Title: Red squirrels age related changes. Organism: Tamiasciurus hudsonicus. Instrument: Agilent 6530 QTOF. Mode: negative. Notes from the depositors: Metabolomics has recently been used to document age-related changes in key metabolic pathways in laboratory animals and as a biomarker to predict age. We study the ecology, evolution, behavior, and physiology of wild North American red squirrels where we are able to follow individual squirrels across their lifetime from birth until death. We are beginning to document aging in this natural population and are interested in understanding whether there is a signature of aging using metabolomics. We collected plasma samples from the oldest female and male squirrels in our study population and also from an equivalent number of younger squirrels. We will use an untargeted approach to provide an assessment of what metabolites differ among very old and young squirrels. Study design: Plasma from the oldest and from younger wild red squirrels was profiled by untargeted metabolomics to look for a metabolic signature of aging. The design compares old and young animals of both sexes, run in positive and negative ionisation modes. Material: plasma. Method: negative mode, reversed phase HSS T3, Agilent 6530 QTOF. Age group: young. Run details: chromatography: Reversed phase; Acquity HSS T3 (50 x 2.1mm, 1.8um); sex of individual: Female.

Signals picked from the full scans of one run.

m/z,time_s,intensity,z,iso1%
389.218,1258,2.1e4,1,23
379.250,1267,8.5e3,1,31
399.238,1270,2.3e4,1,24
317.212,1273,2.0e4,1,25
309.207,1274,1.8e4,1,21
250.144,1274,1.5e4,1,15
351.231,1277,8.1e3,1,22
315.254,1278,5.9e4,1,20
285.207,1278,2.0e4,1,16
512.300,1285,9.2e3,1,24
265.148,1285,4.5e4,-,-
295.228,1288,3.9e4,1,21
271.228,1288,1.8e4,-,-
315.197,1294,2.5e4,1,21
753.406,1294,1.5e4,1,45
376.201,1295,1.5e4,2,42
295.228,1296,5.1e4,1,21
512.300,1299,6.9e4,1,26
502.271,1299,1.2e4,-,-
503.266,1302,1.1e5,1,29
571.253,1302,8.6e3,1,29
271.228,1302,8.1e3,1,19
431.281,1302,1.2e4,1,30
311.223,1303,8.9e4,1,18
562.317,1303,7.8e4,1,28
552.287,1303,1.4e4,1,32
333.206,1303,9.2e3,1,21
538.317,1304,7.0e4,1,29
528.287,1304,1.2e4,1,30
474.263,1305,1.5e4,1,28
295.228,1308,9.5e3,1,21
391.286,1309,1.0e4,1,30
378.243,1310,3.2e4,1,24
130.944,1310,4.0e4,1,13
586.315,1310,2.3e4,1,35
319.228,1310,2.3e4,1,26
297.153,1310,2.0e4,1,19
116.928,1310,1.7e4,-,-
335.145,1310,1.0e4,1,22
359.220,1310,8.7e3,1,23
